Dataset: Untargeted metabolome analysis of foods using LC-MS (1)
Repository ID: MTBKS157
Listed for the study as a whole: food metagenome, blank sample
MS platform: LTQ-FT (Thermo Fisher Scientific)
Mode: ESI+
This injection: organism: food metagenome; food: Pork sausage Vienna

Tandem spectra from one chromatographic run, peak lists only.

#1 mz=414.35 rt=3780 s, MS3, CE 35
mz 146.821 abund 5 | mz 149.371 abund 3 | mz 156.971 abund 2 | mz 175.179 abund 3
mz 188.941 abund 5 | mz 203.184 abund 7 | mz 210.970 abund 2 | mz 223.753 abund 2
mz 228.335 abund 2 | mz 238.327 abund 4 | mz 239.054 abund 2 | mz 250.011 abund 3
mz 257.237 abund 2 | mz 278.383 abund 3 | mz 280.334 abund 4 | mz 290.221 abund 3
mz 297.587 abund 4 | mz 304.256 abund 2 | mz 311.338 abund 2 | mz 321.346 abund 41
mz 332.330 abund 10 | mz 333.714 abund 5 | mz 334.344 abund 5 | mz 339.337 abund 100
mz 355.549 abund 3 | mz 372.478 abund 3 | mz 396.370 abund 20

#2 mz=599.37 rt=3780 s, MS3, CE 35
mz 212.152 abund 5 | mz 245.582 abund 5 | mz 267.099 abund 5 | mz 296.361 abund 9
mz 304.166 abund 37 | mz 345.163 abund 26 | mz 354.336 abund 7 | mz 387.168 abund 11
mz 388.214 abund 16 | mz 418.380 abund 72 | mz 419.455 abund 7 | mz 431.414 abund 5
mz 449.098 abund 6 | mz 464.346 abund 4 | mz 476.261 abund 5 | mz 510.023 abund 4
mz 516.222 abund 8 | mz 516.843 abund 5 | mz 527.618 abund 4 | mz 537.213 abund 9
mz 554.432 abund 14 | mz 555.508 abund 17 | mz 568.210 abund 39 | mz 569.387 abund 100
mz 571.342 abund 35 | mz 581.385 abund 83 | mz 582.534 abund 5 | mz 584.289 abund 13

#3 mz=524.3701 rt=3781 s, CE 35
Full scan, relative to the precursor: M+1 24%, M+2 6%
mz 184.073 abund 12 | mz 313.200 abund 2 | mz 506.482 abund 100

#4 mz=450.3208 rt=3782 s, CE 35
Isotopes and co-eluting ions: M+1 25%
mz 414.292 abund 56 | mz 422.220 abund 2 | mz 432.238 abund 100

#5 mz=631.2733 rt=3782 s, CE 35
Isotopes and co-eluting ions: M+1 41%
mz 304.259 abund 5 | mz 319.068 abund 4 | mz 345.163 abund 3 | mz 400.229 abund 3
mz 418.228 abund 9 | mz 419.384 abund 3 | mz 450.300 abund 20 | mz 464.414 abund 8
mz 546.151 abund 3 | mz 568.417 abund 4 | mz 569.393 abund 11 | mz 581.425 abund 6
mz 587.433 abund 5 | mz 595.357 abund 8 | mz 599.346 abund 100 | mz 600.215 abund 3
mz 604.670 abund 4 | mz 613.285 abund 11 | mz 613.920 abund 4

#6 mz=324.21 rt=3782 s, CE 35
mz 212.142 abund 3 | mz 268.127 abund 100

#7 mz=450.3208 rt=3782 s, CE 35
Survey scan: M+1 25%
mz 394.213 abund 3 | mz 414.317 abund 5 | mz 415.279 abund 46 | mz 420.800 abund 2
mz 423.761 abund 3 | mz 432.255 abund 9 | mz 433.259 abund 100 | mz 434.283 abund 32
mz 436.958 abund 6

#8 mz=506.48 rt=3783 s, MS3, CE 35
mz 311.478 abund 4 | mz 447.308 abund 100

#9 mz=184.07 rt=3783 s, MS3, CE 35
mz 60.056 abund 3 | mz 85.967 abund 100 | mz 103.970 abund 3 | mz 125.006 abund 40
mz 166.294 abund 5

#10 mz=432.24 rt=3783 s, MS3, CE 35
mz 414.473 abund 100

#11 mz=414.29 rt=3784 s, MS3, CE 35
mz 123.102 abund 2 | mz 161.044 abund 8 | mz 187.434 abund 3 | mz 189.045 abund 4
mz 197.364 abund 3 | mz 219.295 abund 4 | mz 224.172 abund 5 | mz 229.316 abund 6
mz 231.162 abund 4 | mz 246.330 abund 11 | mz 252.102 abund 6 | mz 257.109 abund 2
mz 259.092 abund 4 | mz 260.357 abund 3 | mz 278.208 abund 15 | mz 292.237 abund 10
mz 297.114 abund 7 | mz 304.268 abund 2 | mz 318.342 abund 6 | mz 321.310 abund 32
mz 322.405 abund 3 | mz 332.261 abund 3 | mz 333.962 abund 6 | mz 339.391 abund 100
mz 396.466 abund 14

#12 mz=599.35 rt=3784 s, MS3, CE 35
mz 216.281 abund 4 | mz 264.899 abund 11 | mz 267.338 abund 7 | mz 291.016 abund 4
mz 296.102 abund 11 | mz 304.199 abund 46 | mz 345.375 abund 13 | mz 386.996 abund 4
mz 418.249 abund 88 | mz 419.109 abund 9 | mz 463.308 abund 6 | mz 497.473 abund 9
mz 516.309 abund 6 | mz 526.424 abund 4 | mz 527.497 abund 5 | mz 537.475 abund 11
mz 540.427 abund 5 | mz 551.323 abund 6 | mz 554.440 abund 8 | mz 555.331 abund 10
mz 563.557 abund 5 | mz 566.468 abund 4 | mz 568.352 abund 46 | mz 569.425 abund 100
mz 571.454 abund 25 | mz 581.470 abund 69 | mz 582.382 abund 8 | mz 584.419 abund 9

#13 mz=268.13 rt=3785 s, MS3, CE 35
mz 212.135 abund 100 | mz 252.158 abund 6

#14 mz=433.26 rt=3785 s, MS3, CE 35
mz 233.057 abund 3 | mz 387.139 abund 5 | mz 392.336 abund 3 | mz 406.260 abund 35
mz 415.439 abund 100 | mz 416.229 abund 2

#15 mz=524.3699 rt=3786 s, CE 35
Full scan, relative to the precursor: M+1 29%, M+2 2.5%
mz 184.008 abund 17 | mz 447.948 abund 2 | mz 506.489 abund 95 | mz 507.469 abund 100

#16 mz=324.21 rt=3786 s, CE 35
mz 212.057 abund 3 | mz 268.160 abund 100

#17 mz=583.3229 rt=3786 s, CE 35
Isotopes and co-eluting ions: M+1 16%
mz 281.289 abund 2 | mz 307.297 abund 4 | mz 341.362 abund 26 | mz 343.202 abund 6
mz 364.280 abund 3 | mz 407.119 abund 2 | mz 416.313 abund 2 | mz 433.300 abund 2
mz 436.818 abund 4 | mz 514.027 abund 2 | mz 535.808 abund 4 | mz 547.163 abund 7
mz 564.617 abund 21 | mz 565.387 abund 100 | mz 566.805 abund 6 | mz 567.413 abund 3
mz 568.487 abund 4

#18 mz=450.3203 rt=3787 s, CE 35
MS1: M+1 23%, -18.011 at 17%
mz 170.009 abund 2 | mz 255.179 abund 3 | mz 295.154 abund 4 | mz 313.204 abund 3
mz 315.282 abund 7 | mz 330.347 abund 3 | mz 359.053 abund 3 | mz 366.314 abund 6
mz 386.211 abund 2 | mz 391.230 abund 3 | mz 392.062 abund 5 | mz 393.142 abund 6
mz 393.961 abund 7 | mz 401.477 abund 3 | mz 405.953 abund 4 | mz 413.261 abund 3
mz 414.423 abund 7 | mz 415.338 abund 45 | mz 416.311 abund 4 | mz 432.703 abund 39
mz 433.376 abund 100 | mz 434.261 abund 48 | mz 436.338 abund 3 | mz 437.276 abund 3
mz 442.854 abund 3

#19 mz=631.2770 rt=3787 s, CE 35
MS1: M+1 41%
mz 328.309 abund 3 | mz 345.105 abund 4 | mz 388.295 abund 3 | mz 398.332 abund 3
mz 418.278 abund 3 | mz 419.313 abund 6 | mz 450.458 abund 8 | mz 451.304 abund 11
mz 452.404 abund 4 | mz 463.205 abund 4 | mz 464.705 abund 5 | mz 465.321 abund 3
mz 525.674 abund 3 | mz 559.112 abund 2 | mz 569.614 abund 12 | mz 570.375 abund 3
mz 574.043 abund 4 | mz 582.292 abund 5 | mz 588.255 abund 4 | mz 595.339 abund 4
mz 596.320 abund 14 | mz 598.312 abund 3 | mz 599.364 abund 34 | mz 600.321 abund 100
mz 604.443 abund 4 | mz 613.595 abund 6 | mz 614.418 abund 24 | mz 615.438 abund 3

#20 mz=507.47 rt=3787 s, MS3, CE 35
mz 326.124 abund 6 | mz 422.284 abund 4 | mz 447.156 abund 12 | mz 448.426 abund 100
mz 497.915 abund 3

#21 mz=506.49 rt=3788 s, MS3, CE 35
mz 163.120 abund 3 | mz 311.357 abund 4 | mz 323.489 abund 5 | mz 447.318 abund 100
mz 448.354 abund 38

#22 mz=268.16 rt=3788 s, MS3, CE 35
mz 212.075 abund 100 | mz 252.065 abund 9

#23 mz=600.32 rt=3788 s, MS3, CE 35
mz 160.957 abund 3 | mz 218.089 abund 6 | mz 268.202 abund 12 | mz 303.993 abund 7
mz 305.128 abund 17 | mz 327.249 abund 15 | mz 382.570 abund 11 | mz 385.542 abund 4
mz 389.403 abund 7 | mz 418.276 abund 8 | mz 419.344 abund 35 | mz 420.290 abund 2
mz 436.126 abund 12 | mz 496.395 abund 11 | mz 517.281 abund 4 | mz 527.257 abund 26
mz 540.332 abund 6 | mz 552.320 abund 7 | mz 554.375 abund 15 | mz 555.466 abund 19
mz 556.284 abund 5 | mz 568.487 abund 9 | mz 569.489 abund 38 | mz 570.442 abund 100
mz 572.509 abund 18 | mz 582.388 abund 95 | mz 583.420 abund 31 | mz 585.150 abund 37

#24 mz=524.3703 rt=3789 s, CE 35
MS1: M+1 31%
mz 184.038 abund 15 | mz 311.342 abund 3 | mz 341.265 abund 3 | mz 397.315 abund 2
mz 436.698 abund 5 | mz 496.957 abund 5 | mz 506.507 abund 58 | mz 507.435 abund 100
mz 508.375 abund 2

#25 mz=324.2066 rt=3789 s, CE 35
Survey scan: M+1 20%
mz 211.951 abund 3 | mz 268.146 abund 100 | mz 306.269 abund 2

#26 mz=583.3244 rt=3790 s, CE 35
mz 342.972 abund 5 | mz 403.343 abund 12 | mz 482.993 abund 9 | mz 485.085 abund 56
mz 497.501 abund 9 | mz 510.364 abund 7 | mz 553.324 abund 10 | mz 564.415 abund 25
mz 565.317 abund 100 | mz 566.574 abund 14 | mz 568.475 abund 29

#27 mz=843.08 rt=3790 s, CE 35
mz 247.130 abund 8 | mz 536.712 abund 13 | mz 548.545 abund 11 | mz 729.348 abund 32
mz 748.247 abund 16 | mz 771.657 abund 49 | mz 783.623 abund 33 | mz 824.475 abund 100
mz 825.158 abund 16

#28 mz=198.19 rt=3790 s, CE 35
mz 70.940 abund 28 | mz 78.906 abund 19 | mz 84.904 abund 9 | mz 86.029 abund 18
mz 94.941 abund 28 | mz 95.893 abund 14 | mz 99.974 abund 23 | mz 107.016 abund 49
mz 108.999 abund 8 | mz 111.061 abund 47 | mz 114.036 abund 55 | mz 120.987 abund 51
mz 123.071 abund 9 | mz 124.866 abund 37 | mz 128.063 abund 31 | mz 135.052 abund 23
mz 138.123 abund 11 | mz 139.045 abund 11 | mz 142.000 abund 15 | mz 151.977 abund 38
mz 155.996 abund 29 | mz 156.940 abund 87 | mz 163.092 abund 26 | mz 165.906 abund 24
mz 169.977 abund 17 | mz 177.164 abund 7 | mz 179.938 abund 100 | mz 181.092 abund 16

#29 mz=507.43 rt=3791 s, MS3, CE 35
mz 163.032 abund 3 | mz 167.913 abund 2 | mz 312.301 abund 7 | mz 323.985 abund 2
mz 339.346 abund 2 | mz 342.094 abund 4 | mz 447.493 abund 17 | mz 448.317 abund 100

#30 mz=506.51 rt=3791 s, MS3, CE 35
mz 163.143 abund 3 | mz 181.103 abund 4 | mz 312.424 abund 4 | mz 399.550 abund 2
mz 447.349 abund 100 | mz 448.420 abund 48 | mz 489.284 abund 2

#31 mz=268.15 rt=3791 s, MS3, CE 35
mz 212.112 abund 100 | mz 252.097 abund 6

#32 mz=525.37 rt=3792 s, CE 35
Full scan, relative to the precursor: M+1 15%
mz 184.033 abund 15 | mz 506.429 abund 100 | mz 507.527 abund 84

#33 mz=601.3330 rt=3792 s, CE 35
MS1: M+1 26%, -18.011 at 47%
mz 282.256 abund 36 | mz 284.151 abund 30 | mz 297.058 abund 43 | mz 415.410 abund 12
mz 465.511 abund 17 | mz 466.551 abund 28 | mz 473.485 abund 38 | mz 539.693 abund 56
mz 540.884 abund 53 | mz 563.269 abund 22 | mz 576.079 abund 78 | mz 583.497 abund 80
mz 584.432 abund 18 | mz 592.552 abund 100

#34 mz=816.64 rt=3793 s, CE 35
mz 256.068 abund 9 | mz 293.234 abund 8 | mz 378.964 abund 8 | mz 522.526 abund 16
mz 525.125 abund 6 | mz 583.931 abund 13 | mz 608.419 abund 7 | mz 628.551 abund 32
mz 630.560 abund 15 | mz 634.564 abund 10 | mz 648.075 abund 10 | mz 654.646 abund 6
mz 665.479 abund 21 | mz 716.704 abund 10 | mz 738.228 abund 10 | mz 749.285 abund 53
mz 750.790 abund 27 | mz 754.443 abund 31 | mz 771.270 abund 24 | mz 772.412 abund 21
mz 775.905 abund 8 | mz 780.407 abund 100 | mz 781.580 abund 24 | mz 789.989 abund 26
mz 798.554 abund 12 | mz 799.537 abund 17 | mz 805.048 abund 37 | mz 808.232 abund 7

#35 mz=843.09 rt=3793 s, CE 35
mz 454.273 abund 13 | mz 468.992 abund 55 | mz 508.615 abund 35 | mz 540.155 abund 24
mz 699.347 abund 46 | mz 708.676 abund 16 | mz 724.839 abund 67 | mz 744.592 abund 45
mz 766.503 abund 40 | mz 778.125 abund 13 | mz 797.741 abund 19 | mz 807.247 abund 22
mz 810.220 abund 44 | mz 817.993 abund 100 | mz 824.575 abund 23

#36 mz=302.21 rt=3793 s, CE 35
mz 201.020 abund 3 | mz 207.095 abund 3 | mz 284.941 abund 100

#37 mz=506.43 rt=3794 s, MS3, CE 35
mz 163.007 abund 11 | mz 266.932 abund 4 | mz 305.248 abund 3 | mz 311.491 abund 7
mz 312.517 abund 4 | mz 424.212 abund 2 | mz 447.354 abund 100 | mz 448.422 abund 77

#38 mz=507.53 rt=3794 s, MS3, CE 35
mz 274.349 abund 4 | mz 324.238 abund 3 | mz 448.368 abund 100

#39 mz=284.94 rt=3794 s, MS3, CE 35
mz 133.102 abund 5 | mz 136.646 abund 2 | mz 143.228 abund 3 | mz 161.163 abund 2
mz 165.022 abund 54 | mz 189.056 abund 43 | mz 199.065 abund 11 | mz 207.241 abund 100
mz 225.019 abund 32 | mz 248.166 abund 4

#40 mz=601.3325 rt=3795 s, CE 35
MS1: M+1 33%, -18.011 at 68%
mz 377.382 abund 22 | mz 393.090 abund 18 | mz 532.674 abund 43 | mz 583.674 abund 100
mz 586.188 abund 45 | mz 592.807 abund 25

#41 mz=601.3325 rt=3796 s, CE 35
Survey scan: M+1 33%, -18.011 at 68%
mz 261.110 abund 10 | mz 300.340 abund 7 | mz 301.374 abund 9 | mz 302.232 abund 10
mz 307.067 abund 13 | mz 349.038 abund 8 | mz 371.451 abund 7 | mz 402.471 abund 5
mz 413.217 abund 7 | mz 423.734 abund 5 | mz 434.452 abund 6 | mz 459.077 abund 4
mz 469.917 abund 15 | mz 488.492 abund 6 | mz 492.039 abund 7 | mz 506.013 abund 4
mz 524.083 abund 5 | mz 544.967 abund 12 | mz 549.591 abund 15 | mz 558.431 abund 10
mz 564.834 abund 11 | mz 566.564 abund 10 | mz 570.215 abund 34 | mz 575.479 abund 5
mz 584.265 abund 100 | mz 585.251 abund 22 | mz 592.299 abund 28 | mz 593.791 abund 5

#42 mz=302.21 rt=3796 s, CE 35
mz 207.198 abund 2 | mz 284.959 abund 100

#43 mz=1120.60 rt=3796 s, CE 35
mz 422.783 abund 38 | mz 451.251 abund 73 | mz 530.319 abund 16 | mz 762.717 abund 34
mz 829.838 abund 100 | mz 839.867 abund 43 | mz 900.297 abund 33 | mz 983.851 abund 33
mz 1010.559 abund 24 | mz 1077.669 abund 76

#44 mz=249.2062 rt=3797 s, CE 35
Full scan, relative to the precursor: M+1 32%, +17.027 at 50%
mz 114.896 abund 36 | mz 116.892 abund 8 | mz 159.142 abund 2 | mz 162.976 abund 4
mz 172.994 abund 100 | mz 174.924 abund 15 | mz 179.131 abund 3 | mz 180.969 abund 2
mz 188.954 abund 3 | mz 190.851 abund 3 | mz 193.212 abund 3 | mz 203.138 abund 8
mz 207.070 abund 4 | mz 208.105 abund 2 | mz 217.050 abund 35 | mz 219.121 abund 3
mz 221.209 abund 10 | mz 231.103 abund 32 | mz 232.082 abund 6

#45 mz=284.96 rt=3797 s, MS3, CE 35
mz 111.136 abund 3 | mz 151.216 abund 3 | mz 165.081 abund 61 | mz 168.978 abund 4
mz 179.247 abund 2 | mz 189.139 abund 55 | mz 199.013 abund 25 | mz 200.312 abund 2
mz 207.023 abund 100 | mz 224.916 abund 21 | mz 256.134 abund 4 | mz 266.329 abund 3

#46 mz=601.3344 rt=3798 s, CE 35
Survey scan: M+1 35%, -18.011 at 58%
mz 283.164 abund 7 | mz 325.097 abund 3 | mz 332.983 abund 5 | mz 341.206 abund 8
mz 352.157 abund 6 | mz 354.427 abund 8 | mz 359.351 abund 6 | mz 360.234 abund 5
mz 387.221 abund 6 | mz 419.407 abund 4 | mz 443.321 abund 14 | mz 453.095 abund 5
mz 467.461 abund 14 | mz 500.315 abund 8 | mz 515.769 abund 22 | mz 518.305 abund 15
mz 520.833 abund 5 | mz 536.385 abund 9 | mz 554.562 abund 15 | mz 557.605 abund 8
mz 560.337 abund 11 | mz 565.222 abund 5 | mz 570.056 abund 5 | mz 573.264 abund 12
mz 575.836 abund 12 | mz 583.131 abund 100 | mz 583.846 abund 4 | mz 585.816 abund 19

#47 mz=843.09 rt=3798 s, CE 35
mz 285.501 abund 11 | mz 380.875 abund 36 | mz 397.534 abund 25 | mz 787.587 abund 100
mz 809.330 abund 43

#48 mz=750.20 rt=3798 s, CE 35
mz 409.107 abund 6 | mz 418.311 abund 9 | mz 419.340 abund 16 | mz 473.397 abund 7
mz 541.302 abund 22 | mz 554.197 abund 30 | mz 564.432 abund 17 | mz 579.414 abund 33
mz 594.702 abund 6 | mz 595.419 abund 40 | mz 597.571 abund 12 | mz 614.240 abund 13
mz 623.105 abund 12 | mz 624.699 abund 12 | mz 638.533 abund 5 | mz 652.681 abund 11
mz 685.391 abund 20 | mz 694.282 abund 22 | mz 696.533 abund 9 | mz 704.269 abund 20
mz 713.674 abund 13 | mz 717.435 abund 23 | mz 720.539 abund 42 | mz 721.891 abund 52
mz 728.217 abund 100 | mz 730.721 abund 8 | mz 732.113 abund 30 | mz 733.285 abund 10

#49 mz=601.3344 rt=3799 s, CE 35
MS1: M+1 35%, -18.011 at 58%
mz 227.277 abund 16 | mz 243.303 abund 10 | mz 258.065 abund 12 | mz 272.297 abund 9
mz 280.923 abund 12 | mz 286.778 abund 6 | mz 386.424 abund 23 | mz 389.095 abund 10
mz 416.248 abund 10 | mz 436.320 abund 6 | mz 466.405 abund 17 | mz 473.482 abund 19
mz 491.343 abund 11 | mz 496.379 abund 24 | mz 499.509 abund 46 | mz 504.275 abund 22
mz 530.319 abund 23 | mz 536.499 abund 21 | mz 539.389 abund 7 | mz 556.076 abund 76
mz 557.584 abund 11 | mz 558.278 abund 15 | mz 564.049 abund 33 | mz 569.162 abund 6
mz 570.411 abund 23 | mz 571.218 abund 32 | mz 584.164 abund 100 | mz 592.896 abund 42

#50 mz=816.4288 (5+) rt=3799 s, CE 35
mz 718.286 abund 9 | mz 724.102 abund 9 | mz 750.979 abund 13 | mz 754.621 abund 15
mz 763.654 abund 11 | mz 780.129 abund 43 | mz 780.857 abund 10 | mz 788.652 abund 13
mz 802.558 abund 15 | mz 832.367 abund 22 | mz 875.775 abund 15 | mz 880.510 abund 27
mz 913.282 abund 13 | mz 929.314 abund 9 | mz 931.597 abund 14 | mz 938.647 abund 9
mz 943.133 abund 16 | mz 1051.234 abund 31 | mz 1134.195 abund 9 | mz 1173.645 abund 10
mz 1369.631 abund 15 | mz 1850.180 abund 10 | mz 1868.573 abund 10 | mz 1954.590 abund 100
mz 1984.395 abund 87 | mz 1985.344 abund 24 | mz 1989.130 abund 26 | mz 1995.518 abund 23

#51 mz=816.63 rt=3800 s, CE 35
mz 413.057 abund 8 | mz 420.805 abund 2 | mz 429.250 abund 8 | mz 457.467 abund 19
mz 473.165 abund 6 | mz 600.253 abund 6 | mz 716.430 abund 3 | mz 733.248 abund 9
mz 749.210 abund 5 | mz 751.224 abund 11 | mz 754.625 abund 29 | mz 780.194 abund 100
mz 786.782 abund 7 | mz 798.016 abund 2 | mz 798.825 abund 9 | mz 807.798 abund 17
mz 808.936 abund 6 | mz 810.912 abund 13
